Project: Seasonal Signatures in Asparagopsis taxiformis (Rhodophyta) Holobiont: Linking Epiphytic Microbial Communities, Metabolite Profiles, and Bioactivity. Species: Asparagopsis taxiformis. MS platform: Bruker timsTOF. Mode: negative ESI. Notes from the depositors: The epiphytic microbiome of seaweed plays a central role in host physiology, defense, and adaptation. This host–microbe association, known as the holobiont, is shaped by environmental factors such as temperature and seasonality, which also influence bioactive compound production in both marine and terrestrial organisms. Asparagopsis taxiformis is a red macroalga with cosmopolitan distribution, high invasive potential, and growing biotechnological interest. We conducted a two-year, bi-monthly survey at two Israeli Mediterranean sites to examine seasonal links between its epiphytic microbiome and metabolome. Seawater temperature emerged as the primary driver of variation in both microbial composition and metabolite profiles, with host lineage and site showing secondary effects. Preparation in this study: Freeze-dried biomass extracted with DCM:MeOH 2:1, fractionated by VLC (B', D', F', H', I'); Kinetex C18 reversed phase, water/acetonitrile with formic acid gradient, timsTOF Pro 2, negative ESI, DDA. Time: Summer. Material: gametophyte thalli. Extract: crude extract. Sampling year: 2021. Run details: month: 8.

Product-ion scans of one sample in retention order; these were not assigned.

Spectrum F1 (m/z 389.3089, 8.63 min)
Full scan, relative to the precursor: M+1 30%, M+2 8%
330.2898 ... 100%

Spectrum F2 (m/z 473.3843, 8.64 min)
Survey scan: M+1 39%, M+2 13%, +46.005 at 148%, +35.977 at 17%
126.9034 ... 28%; 219.0873 ... 43%; 387.2762 ... 19%; 457.3524 ... 36%; 473.3851 ... 100%

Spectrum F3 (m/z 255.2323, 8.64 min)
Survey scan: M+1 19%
203.9391 ... 15%; 255.2321 ... 100%

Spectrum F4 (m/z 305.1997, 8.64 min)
145.0691 ... 10%; 219.0872 ... 100%; 220.0898 ... 9%; 289.1659 ... 67%; 290.1714 ... 19%; 305.1982 ... 60%

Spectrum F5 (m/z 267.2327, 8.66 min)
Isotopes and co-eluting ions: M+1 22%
267.2339 ... 100%

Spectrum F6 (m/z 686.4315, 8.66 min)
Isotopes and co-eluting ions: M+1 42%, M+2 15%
126.9054 ... 100%; 216.8325 ... 9%; 641.5781 ... 23%; 642.5771 ... 18%; 686.4323 ... 66%

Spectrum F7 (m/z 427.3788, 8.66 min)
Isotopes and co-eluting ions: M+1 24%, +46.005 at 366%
365.1620 ... 100%

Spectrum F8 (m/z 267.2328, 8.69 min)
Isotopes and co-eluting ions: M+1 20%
120.3603 ... 7%; 267.2329 ... 100%

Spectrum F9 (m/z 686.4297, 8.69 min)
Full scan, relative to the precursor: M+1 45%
126.9052 ... 100%; 641.5768 ... 13%; 686.4286 ... 56%

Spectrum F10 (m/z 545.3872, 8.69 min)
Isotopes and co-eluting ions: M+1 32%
126.9044 ... 31%; 152.9957 ... 16%; 241.2227 ... 20%; 421.0053 ... 16%; 467.2341 ... 35%; 494.3562 ... 16%; 545.3881 ... 100%

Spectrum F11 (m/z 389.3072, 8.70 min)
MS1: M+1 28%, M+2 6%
329.2816 ... 100%

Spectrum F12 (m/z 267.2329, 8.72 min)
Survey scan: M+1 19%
267.2322 ... 100%

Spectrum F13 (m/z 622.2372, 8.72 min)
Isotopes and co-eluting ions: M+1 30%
126.9048 ... 100%

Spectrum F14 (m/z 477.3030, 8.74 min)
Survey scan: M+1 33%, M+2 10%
476.3505 ... 3%; 477.2666 ... 2%; 477.3021 ... 100%; 477.3581 ... 20%

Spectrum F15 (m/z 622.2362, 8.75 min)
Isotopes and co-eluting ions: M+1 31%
126.9046 ... 100%

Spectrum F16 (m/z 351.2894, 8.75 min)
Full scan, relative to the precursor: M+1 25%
289.1683 ... 18%; 305.1940 ... 46%; 306.1958 ... 20%; 334.3155 ... 18%; 351.2844 ... 100%

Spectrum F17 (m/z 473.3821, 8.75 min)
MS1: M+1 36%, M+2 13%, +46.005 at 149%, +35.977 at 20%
126.9038 ... 63%; 219.0864 ... 24%; 221.0836 ... 20%; 457.3541 ... 29%; 473.3812 ... 100%

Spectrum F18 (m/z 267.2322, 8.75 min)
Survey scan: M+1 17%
267.2130 ... 32%; 267.2328 ... 100%

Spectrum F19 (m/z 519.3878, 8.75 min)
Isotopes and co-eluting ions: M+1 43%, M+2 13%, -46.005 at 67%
126.9053 ... 43%; 323.2929 ... 53%; 473.3853 ... 100%; 474.4791 ... 21%; 475.2928 ... 20%

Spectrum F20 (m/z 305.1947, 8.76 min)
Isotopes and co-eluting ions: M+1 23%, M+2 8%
219.0873 ... 81%; 220.0930 ... 20%; 289.1661 ... 100%; 290.1634 ... 12%; 305.1972 ... 50%

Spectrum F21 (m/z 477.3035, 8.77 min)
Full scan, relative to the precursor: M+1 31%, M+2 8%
126.9049 ... 1%; 477.3022 ... 100%

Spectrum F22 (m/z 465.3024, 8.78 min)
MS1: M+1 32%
126.9049 ... 9%; 389.2539 ... 15%; 405.2895 ... 2%; 407.2649 ... 25%; 421.4668 ... 2%; 465.3048 ... 100%

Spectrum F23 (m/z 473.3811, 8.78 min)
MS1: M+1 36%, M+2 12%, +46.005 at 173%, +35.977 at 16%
126.9055 ... 33%; 473.3860 ... 100%

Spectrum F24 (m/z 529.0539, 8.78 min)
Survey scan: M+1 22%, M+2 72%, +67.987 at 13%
126.9052 ... 100%; 465.3015 ... 40%

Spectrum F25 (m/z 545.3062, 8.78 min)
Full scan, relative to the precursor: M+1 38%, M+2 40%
126.9039 ... 45%; 170.8455 ... 53%; 468.2365 ... 30%; 509.3295 ... 100%; 510.3345 ... 63%

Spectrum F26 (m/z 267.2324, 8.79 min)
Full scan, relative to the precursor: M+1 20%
267.2320 ... 100%

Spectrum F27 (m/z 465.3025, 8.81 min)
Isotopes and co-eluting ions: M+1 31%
126.9048 ... 13%; 389.2542 ... 20%; 405.2827 ... 3%; 406.2807 ... 2%; 407.2654 ... 37%; 465.3039 ... 100%

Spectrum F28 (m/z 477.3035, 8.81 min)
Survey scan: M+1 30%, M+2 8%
126.9045 ... 5%; 475.3384 ... 6%; 477.3024 ... 100%

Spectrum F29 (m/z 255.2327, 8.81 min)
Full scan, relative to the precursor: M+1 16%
255.2328 ... 100%

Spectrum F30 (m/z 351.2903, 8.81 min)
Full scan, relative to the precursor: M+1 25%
305.1950 ... 38%; 305.2487 ... 44%; 306.2552 ... 20%; 351.2861 ... 100%

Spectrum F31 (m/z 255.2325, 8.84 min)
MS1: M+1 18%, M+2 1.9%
254.2183 ... 3%; 255.2335 ... 100%

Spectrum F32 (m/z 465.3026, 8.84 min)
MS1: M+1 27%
116.0120 ... 4%; 126.9050 ... 14%; 389.2542 ... 44%; 405.2860 ... 7%; 407.2646 ... 90%; 407.9470 ... 4%; 465.3033 ... 100%

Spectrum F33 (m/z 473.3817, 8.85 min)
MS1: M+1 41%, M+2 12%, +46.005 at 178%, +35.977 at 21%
126.9041 ... 28%; 200.9903 ... 17%; 473.3824 ... 100%

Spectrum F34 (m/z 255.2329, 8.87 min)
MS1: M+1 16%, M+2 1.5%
254.2207 ... 3%; 255.2319 ... 100%

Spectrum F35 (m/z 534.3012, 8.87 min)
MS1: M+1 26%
126.9043 ... 100%; 155.0128 ... 13%; 165.0153 ... 7%; 219.0887 ... 9%; 220.0865 ... 8%; 312.2892 ... 66%; 313.2923 ... 11%; 329.2904 ... 9%; 335.2978 ... 10%; 336.2991 ... 7%; 473.3848 ... 92%; 474.3866 ... 47%; 475.3823 ... 21%; 518.2983 ... 9%

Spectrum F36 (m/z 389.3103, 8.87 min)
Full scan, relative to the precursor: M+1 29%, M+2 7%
329.2865 ... 100%

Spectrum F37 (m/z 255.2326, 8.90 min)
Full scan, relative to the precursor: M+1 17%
237.2217 ... 2%; 255.2323 ... 100%

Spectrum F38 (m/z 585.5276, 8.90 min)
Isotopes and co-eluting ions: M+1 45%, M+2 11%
255.2329 ... 100%; 256.2362 ... 17%

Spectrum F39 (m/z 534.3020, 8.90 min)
126.9047 ... 99%; 155.0082 ... 6%; 190.1212 ... 5%; 255.2344 ... 13%; 312.2921 ... 58%; 313.2935 ... 15%; 335.2868 ... 7%; 387.2652 ... 6%; 473.3471 ... 6%; 473.3838 ... 100%; 474.3855 ... 48%

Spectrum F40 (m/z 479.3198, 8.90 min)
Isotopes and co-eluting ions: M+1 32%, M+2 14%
126.9051 ... 4%; 283.2587 ... 3%; 477.3051 ... 9%; 479.3182 ... 100%

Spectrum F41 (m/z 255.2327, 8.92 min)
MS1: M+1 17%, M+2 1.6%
237.2226 ... 1%; 255.2327 ... 100%

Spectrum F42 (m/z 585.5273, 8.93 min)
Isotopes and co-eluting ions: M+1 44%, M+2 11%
255.2325 ... 100%; 256.2363 ... 17%

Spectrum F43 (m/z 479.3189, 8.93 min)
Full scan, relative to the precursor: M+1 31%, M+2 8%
126.9057 ... 2%; 389.2477 ... 1%; 390.7460 ... 1%; 436.2748 ... 1%; 477.2915 ... 1%; 477.3049 ... 1%; 479.3186 ... 100%

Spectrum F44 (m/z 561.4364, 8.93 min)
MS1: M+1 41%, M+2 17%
255.2324 ... 100%; 256.2350 ... 16%; 305.1963 ... 4%

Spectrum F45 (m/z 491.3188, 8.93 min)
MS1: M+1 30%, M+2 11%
121.0658 ... 16%; 126.9045 ... 13%; 255.2349 ... 5%; 413.2921 ... 10%; 413.3066 ... 8%; 445.2926 ... 7%; 491.3200 ... 100%

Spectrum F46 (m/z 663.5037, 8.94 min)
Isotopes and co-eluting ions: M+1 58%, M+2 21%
126.9046 ... 99%; 255.2326 ... 100%; 256.2346 ... 26%; 407.2654 ... 65%; 408.2490 ... 6%; 408.2679 ... 16%; 409.2589 ... 7%; 531.3788 ... 4%; 617.5014 ... 5%

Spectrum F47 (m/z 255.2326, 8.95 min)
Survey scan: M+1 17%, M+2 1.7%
237.2212 ... 1%; 255.2325 ... 100%

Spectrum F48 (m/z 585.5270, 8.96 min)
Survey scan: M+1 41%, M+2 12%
255.2326 ... 100%; 256.2362 ... 15%

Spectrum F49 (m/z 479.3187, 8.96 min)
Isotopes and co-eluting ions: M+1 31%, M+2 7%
126.9044 ... 3%; 477.2980 ... 2%; 479.3187 ... 100%

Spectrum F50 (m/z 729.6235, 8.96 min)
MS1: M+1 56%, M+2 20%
126.9046 ... 8%; 255.2328 ... 100%; 256.2358 ... 16%

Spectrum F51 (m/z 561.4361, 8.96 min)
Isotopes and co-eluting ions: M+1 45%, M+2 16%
126.9042 ... 4%; 255.2326 ... 100%; 256.2368 ... 21%

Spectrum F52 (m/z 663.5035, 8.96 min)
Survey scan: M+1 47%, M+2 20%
126.9048 ... 100%; 255.2327 ... 74%; 256.2344 ... 23%; 257.2383 ... 6%; 363.1905 ... 4%; 407.2642 ... 51%; 408.2545 ... 12%; 531.3730 ... 5%; 661.3055 ... 4%

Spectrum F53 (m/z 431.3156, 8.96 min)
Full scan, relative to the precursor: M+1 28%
121.0645 ... 100%; 255.2327 ... 78%

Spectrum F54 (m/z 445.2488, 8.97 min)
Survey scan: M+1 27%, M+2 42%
121.0649 ... 45%; 255.2326 ... 44%; 445.2468 ... 100%

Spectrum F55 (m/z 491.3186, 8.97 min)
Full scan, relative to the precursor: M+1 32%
121.0669 ... 20%; 139.0716 ... 8%; 255.2329 ... 8%; 275.2314 ... 8%; 395.2935 ... 10%; 413.3105 ... 12%; 431.3217 ... 7%; 491.3194 ... 100%

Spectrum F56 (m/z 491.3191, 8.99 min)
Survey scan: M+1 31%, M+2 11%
121.0660 ... 12%; 255.2316 ... 7%; 355.6914 ... 3%; 491.3186 ... 100%

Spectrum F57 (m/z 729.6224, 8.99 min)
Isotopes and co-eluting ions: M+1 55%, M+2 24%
126.9051 ... 12%; 255.2326 ... 100%; 256.2365 ... 18%; 473.3834 ... 5%

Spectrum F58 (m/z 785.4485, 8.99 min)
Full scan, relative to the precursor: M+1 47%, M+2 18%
126.9056 ... 68%; 255.2324 ... 15%; 299.1720 ... 6%; 510.2562 ... 6%; 531.3751 ... 7%; 785.4500 ... 100%

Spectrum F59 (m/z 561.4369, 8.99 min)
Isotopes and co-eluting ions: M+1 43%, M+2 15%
255.2320 ... 100%; 256.2365 ... 16%

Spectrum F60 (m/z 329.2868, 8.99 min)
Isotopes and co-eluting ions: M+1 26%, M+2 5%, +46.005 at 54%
126.9048 ... 3%; 311.2772 ... 4%; 313.2585 ... 9%; 329.2873 ... 100%
